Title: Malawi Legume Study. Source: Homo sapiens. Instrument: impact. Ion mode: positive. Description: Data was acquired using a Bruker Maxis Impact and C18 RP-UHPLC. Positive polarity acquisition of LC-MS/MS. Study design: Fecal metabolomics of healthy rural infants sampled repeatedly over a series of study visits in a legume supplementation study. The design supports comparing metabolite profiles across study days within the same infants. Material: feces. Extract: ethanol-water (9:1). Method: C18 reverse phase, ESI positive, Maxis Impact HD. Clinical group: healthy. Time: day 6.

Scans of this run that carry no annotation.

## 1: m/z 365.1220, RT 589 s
**Major (50-100%)** 90.976
**Moderate (10-50%)** 226.950 / 158.965 / 252.872 / 363.206 / 297.134 / 227.957 / 108.991 / 243.039 / 221.121 / 363.153 / 349.160 / 148.011 / 207.100

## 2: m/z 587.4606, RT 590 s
**Major (50-100%)** 587.468
**Moderate (10-50%)** 305.249 / 284.263 / 81.071 / 121.103 / 287.241 / 221.155 / 306.253 / 181.125 / 209.152 / 256.239
**Minor (0-10%)** 254.247 / 223.168 / 269.231

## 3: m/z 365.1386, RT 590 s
**Major (50-100%)** 365.136
**Moderate (10-50%)** 158.965 / 90.976 / 226.951
**Minor (0-10%)** 363.235 / 227.960 / 319.116 / 363.195 / 224.997 / 225.155 / 304.155 / 77.040 / 305.179 / 123.041

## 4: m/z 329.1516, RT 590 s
**Major (50-100%)** 90.977 / 207.123
**Moderate (10-50%)** 283.149 / 255.121 / 259.017 / 124.085 / 327.190 / 149.057 / 327.371 / 327.164 / 265.185 / 327.273 / 137.095 / 211.092

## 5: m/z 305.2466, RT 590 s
**Major (50-100%)** 245.106 / 169.033 / 303.148 / 168.031 / 243.098 / 263.111 / 188.115 / 216.895 / 205.106 / 172.981
**Moderate (10-50%)** 233.084 / 147.017 / 212.245 / 177.170

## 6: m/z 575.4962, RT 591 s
**Major (50-100%)** 573.363 / 575.502
**Moderate (10-50%)** 308.303 / 195.068 / 226.954 / 133.088 / 203.144 / 451.203 / 508.212
**Minor (0-10%)** 87.043 / 264.122 / 404.928 / 123.043 / 195.134

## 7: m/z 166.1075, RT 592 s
**Major (50-100%)** 124.086
**Moderate (10-50%)** 125.081
**Minor (0-10%)** 148.087 / 84.045 / 81.998

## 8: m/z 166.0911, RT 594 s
**Major (50-100%)** 124.087
**Minor (0-10%)** 125.069 / 148.085

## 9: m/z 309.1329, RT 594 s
**Major (50-100%)** 309.131
**Moderate (10-50%)** 181.084 / 178.922 / 270.281 / 193.087 / 307.182
**Minor (0-10%)** 263.127 / 124.092 / 242.097 / 90.979 / 211.059 / 249.111 / 263.962 / 161.077

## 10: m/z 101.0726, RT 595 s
**Major (50-100%)** 101.071
**Moderate (10-50%)** 83.086
**Minor (0-10%)** 84.089

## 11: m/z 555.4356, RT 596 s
**Major (50-100%)** 555.438 / 553.344
**Moderate (10-50%)** 327.224 / 553.847 / 328.232 / 195.103 / 553.406 / 209.076 / 355.196 / 273.184 / 343.902 / 246.094
**Minor (0-10%)** 140.969 / 552.531

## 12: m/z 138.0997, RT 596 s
**Major (50-100%)** 138.103
**Minor (0-10%)** 110.097 / 121.075 / 96.062 / 97.076

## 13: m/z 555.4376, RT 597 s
**Major (50-100%)** 555.436
**Moderate (10-50%)** 327.225 / 273.178 / 553.342
**Minor (0-10%)** 329.236 / 328.234 / 553.857 / 274.181 / 552.640 / 89.060 / 90.975 / 331.957 / 464.981 / 167.075

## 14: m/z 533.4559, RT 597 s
**Major (50-100%)** 533.452
**Moderate (10-50%)** 226.950 / 264.267 / 531.556 / 531.383 / 147.011
**Minor (0-10%)** 530.255 / 282.273 / 531.487 / 158.963 / 237.077 / 492.282 / 531.314 / 155.144

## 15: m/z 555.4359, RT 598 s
**Major (50-100%)** 555.438
**Moderate (10-50%)** 327.227 / 273.180
**Minor (0-10%)** 553.352 / 553.844 / 328.219 / 274.189 / 552.636 / 158.962 / 553.306 / 205.044 / 273.128 / 235.144 / 425.205

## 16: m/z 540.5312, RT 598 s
**Major (50-100%)** 540.538 / 522.529
**Moderate (10-50%)** 523.529 / 520.511 / 266.284 / 284.291 / 256.260 / 285.299 / 264.267 / 282.290 / 524.533 / 257.272 / 299.296 / 537.254

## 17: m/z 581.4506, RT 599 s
**Major (50-100%)** 581.453
**Moderate (10-50%)** 299.194 / 327.227 / 578.514
**Minor (0-10%)** 87.041 / 237.148 / 328.229 / 300.199 / 579.325 / 321.182 / 97.023 / 398.309 / 322.991 / 205.095

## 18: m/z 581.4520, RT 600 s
**Major (50-100%)** 581.450
**Moderate (10-50%)** 327.226 / 299.198 / 328.230
**Minor (0-10%)** 193.081 / 264.268 / 326.311 / 146.087 / 123.040 / 393.224 / 151.115 / 179.068 / 329.236 / 199.060

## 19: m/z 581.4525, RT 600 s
**Major (50-100%)** 581.453
**Moderate (10-50%)** 327.226 / 299.197
**Minor (0-10%)** 328.230 / 300.202 / 87.043 / 101.072 / 578.274 / 283.270 / 358.201 / 291.150 / 564.539 / 579.248 / 560.423

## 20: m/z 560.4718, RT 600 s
**Major (50-100%)** 560.475
**Moderate (10-50%)** 557.445
**Minor (0-10%)** 328.233 / 277.213 / 515.321 / 273.182 / 263.237 / 101.069 / 558.476 / 139.042 / 309.237 / 327.235 / 344.226 / 88.049

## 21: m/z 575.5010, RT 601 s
**Major (50-100%)** 575.501
**Moderate (10-50%)** 573.365
**Minor (0-10%)** 573.295 / 573.497 / 337.027 / 275.242 / 573.239 / 247.233 / 573.435 / 403.194 / 485.325 / 572.467 / 90.981 / 197.074

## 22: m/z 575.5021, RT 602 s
**Major (50-100%)** 575.502
**Moderate (10-50%)** 573.362
**Minor (0-10%)** 573.427 / 100.115 / 229.154 / 269.077 / 297.901 / 291.186 / 393.226 / 252.207 / 461.880 / 524.897 / 572.628 / 123.043

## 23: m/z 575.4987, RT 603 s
**Major (50-100%)** 575.502
**Moderate (10-50%)** 573.356
**Minor (0-10%)** 573.485 / 573.307 / 573.435 / 446.217 / 232.281 / 347.287 / 527.359 / 273.946 / 226.953 / 409.228 / 532.940 / 445.282

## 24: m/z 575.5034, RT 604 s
**Major (50-100%)** 575.503
**Moderate (10-50%)** 573.357
**Minor (0-10%)** 527.358 / 263.243 / 573.031 / 149.131 / 573.282 / 153.160 / 398.423 / 334.284 / 573.495 / 185.119 / 225.077 / 87.046

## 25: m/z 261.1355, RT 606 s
**Major (50-100%)** 90.974 / 126.023
**Moderate (10-50%)** 259.158 / 219.996 / 216.176 / 147.083 / 149.074 / 136.084 / 206.116 / 92.982 / 136.113 / 164.104 / 162.113 / 201.133

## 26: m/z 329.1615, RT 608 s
**Major (50-100%)** 329.157
**Moderate (10-50%)** 90.978 / 256.118 / 283.153 / 124.083 / 327.185 / 212.997 / 222.107 / 245.028 / 207.124 / 327.146
**Minor (0-10%)** 149.026 / 313.239 / 158.963

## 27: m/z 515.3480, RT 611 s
**Major (50-100%)** 515.353
**Moderate (10-50%)** 513.409 / 158.962
**Minor (0-10%)** 513.278 / 256.267 / 216.921 / 169.031 / 161.024 / 163.047 / 195.965 / 311.169 / 331.954 / 378.304 / 349.159

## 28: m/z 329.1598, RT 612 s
**Major (50-100%)** 329.157
**Moderate (10-50%)** 90.977 / 158.963
**Minor (0-10%)** 327.134 / 207.123 / 263.937 / 105.004 / 255.125 / 197.075 / 263.962 / 183.057 / 231.207 / 165.093 / 225.128

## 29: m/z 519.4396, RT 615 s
**Major (50-100%)** 519.441
**Moderate (10-50%)** 516.363 / 517.335 / 517.372 / 517.243 / 138.063 / 517.540
**Minor (0-10%)** 383.132 / 191.021 / 337.986 / 240.174 / 179.072 / 278.290 / 385.193

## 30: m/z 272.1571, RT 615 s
**Major (50-100%)** 230.141
**Moderate (10-50%)** 231.125 / 148.088 / 232.105 / 229.157 / 270.207 / 270.285 / 214.104 / 216.102 / 189.118
**Minor (0-10%)** 204.983 / 135.008 / 189.169 / 205.008

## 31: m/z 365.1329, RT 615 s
**Major (50-100%)** 365.138
**Moderate (10-50%)** 226.952
**Minor (0-10%)** 158.966 / 162.997 / 90.976 / 363.186 / 363.220 / 307.187 / 90.961 / 177.125 / 363.266 / 253.917 / 298.125 / 297.133

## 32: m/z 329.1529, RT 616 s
**Major (50-100%)** 329.157
**Moderate (10-50%)** 123.042 / 283.156 / 255.115
**Minor (0-10%)** 158.968 / 87.979 / 327.149 / 269.162 / 225.112 / 165.116 / 327.188 / 158.944 / 105.002 / 125.063

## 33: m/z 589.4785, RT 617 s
**Major (50-100%)** 589.478 / 587.555 / 587.501
**Moderate (10-50%)** 586.476 / 587.448 / 587.384
**Minor (0-10%)** 521.269 / 308.268 / 379.181 / 83.085 / 165.131 / 310.243 / 137.039 / 401.133

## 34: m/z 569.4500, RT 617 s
**Major (50-100%)** 569.448 / 327.226
**Moderate (10-50%)** 567.279 / 301.214 / 311.300 / 313.203 / 364.191 / 121.104 / 226.953 / 368.148 / 175.130 / 221.114 / 314.219 / 153.052

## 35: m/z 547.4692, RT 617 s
**Major (50-100%)** 547.474
**Moderate (10-50%)** 545.359 / 152.008 / 489.326 / 258.159 / 169.089 / 520.239 / 545.452 / 545.262 / 459.387 / 185.133 / 459.339 / 394.744 / 434.943

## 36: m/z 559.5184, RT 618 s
**Major (50-100%)** 559.516
**Minor (0-10%)** 557.367 / 515.311 / 557.302 / 557.523 / 501.310 / 87.042 / 457.278 / 226.952 / 249.158 / 258.023 / 516.331 / 82.946 / 358.964

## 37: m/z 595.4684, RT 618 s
**Major (50-100%)** 595.473 / 313.209
**Moderate (10-50%)** 327.223 / 314.210 / 135.010 / 328.231 / 504.927 / 263.934 / 331.944 / 593.344 / 436.941
**Minor (0-10%)** 504.889 / 368.957 / 216.917

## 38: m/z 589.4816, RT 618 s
**Major (50-100%)** 587.504 / 587.551
**Moderate (10-50%)** 589.480 / 587.263 / 307.264 / 587.406 / 199.163 / 225.182
**Minor (0-10%)** 289.251 / 166.935 / 123.040 / 137.107 / 213.989 / 95.085

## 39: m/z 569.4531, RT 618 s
**Major (50-100%)** 569.453
**Moderate (10-50%)** 301.215 / 567.314 / 313.211 / 327.230 / 287.193 / 337.106 / 328.227 / 175.138 / 469.318 / 442.228
**Minor (0-10%)** 403.242 / 311.291 / 340.804

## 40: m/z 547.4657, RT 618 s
**Major (50-100%)** 545.333 / 231.000 / 209.194 / 229.930 / 319.076 / 158.958 / 277.105 / 545.025 / 168.123 / 286.242 / 254.055 / 341.201 / 385.866 / 445.222

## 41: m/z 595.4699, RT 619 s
**Major (50-100%)** 595.469 / 327.226
**Moderate (10-50%)** 313.216 / 328.229 / 504.923 / 195.970 / 104.009
**Minor (0-10%)** 459.237 / 448.259 / 282.994 / 263.956 / 328.348 / 368.965 / 403.220

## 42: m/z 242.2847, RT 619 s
**Major (50-100%)** 242.283
**Moderate (10-50%)** 90.976
**Minor (0-10%)** 107.964 / 173.998 / 196.972 / 106.951 / 152.982 / 195.970

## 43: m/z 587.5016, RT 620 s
**Major (50-100%)** 587.502
**Moderate (10-50%)** 585.428 / 83.091
**Minor (0-10%)** 567.861 / 443.264 / 206.145 / 283.261 / 148.005 / 322.229 / 368.951 / 371.947 / 584.344 / 585.475 / 560.405

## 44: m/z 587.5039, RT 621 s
**Major (50-100%)** 587.499
**Moderate (10-50%)** 585.281
**Minor (0-10%)** 237.184 / 315.209 / 305.245 / 467.314 / 565.380 / 209.076 / 585.494 / 177.057 / 124.089 / 287.945 / 412.228 / 237.217

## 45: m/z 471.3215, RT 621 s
**Major (50-100%)** 469.260 / 384.165
**Moderate (10-50%)** 469.328 / 469.380 / 209.084 / 410.215 / 426.292 / 211.062 / 295.892 / 369.142 / 423.221 / 468.345 / 337.110 / 464.195

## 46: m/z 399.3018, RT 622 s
**Major (50-100%)** 381.238 / 397.303 / 90.976 / 358.967 / 354.237 / 139.077 / 125.012 / 199.095 / 228.087 / 287.047 / 147.017 / 337.194 / 397.132 / 229.107

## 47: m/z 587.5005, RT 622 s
**Major (50-100%)** 587.498
**Minor (0-10%)** 283.280 / 299.118 / 137.061 / 584.544 / 171.061 / 193.168 / 284.311 / 175.077 / 584.353 / 306.246 / 584.386 / 104.108 / 125.019

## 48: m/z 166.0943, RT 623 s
**Major (50-100%)** 124.088
**Minor (0-10%)** 125.079 / 148.088 / 84.047 / 82.028

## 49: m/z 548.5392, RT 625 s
**Major (50-100%)** 548.535 / 264.265 / 345.238
**Moderate (10-50%)** 236.239 / 191.025 / 545.355 / 299.349 / 546.512 / 266.274 / 195.973 / 545.306 / 108.988 / 224.249 / 518.535

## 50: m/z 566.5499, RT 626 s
**Major (50-100%)** 264.270 / 548.540
**Moderate (10-50%)** 236.236 / 549.544 / 265.273 / 282.280 / 252.267 / 265.248
**Minor (0-10%)** 226.950 / 283.268 / 550.557 / 237.238 / 221.119 / 284.272

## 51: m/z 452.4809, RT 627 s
**Major (50-100%)** 452.481
**Moderate (10-50%)** 450.255
**Minor (0-10%)** 228.230 / 191.064 / 450.207 / 323.916 / 226.949 / 152.966 / 111.052 / 383.103 / 208.979 / 226.080 / 87.978 / 123.043

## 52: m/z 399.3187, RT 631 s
**Major (50-100%)** 397.292
**Moderate (10-50%)** 355.194 / 147.012 / 107.966 / 397.171 / 275.086 / 215.998 / 236.139 / 101.053 / 265.110 / 296.192 / 329.147 / 226.920 / 328.145
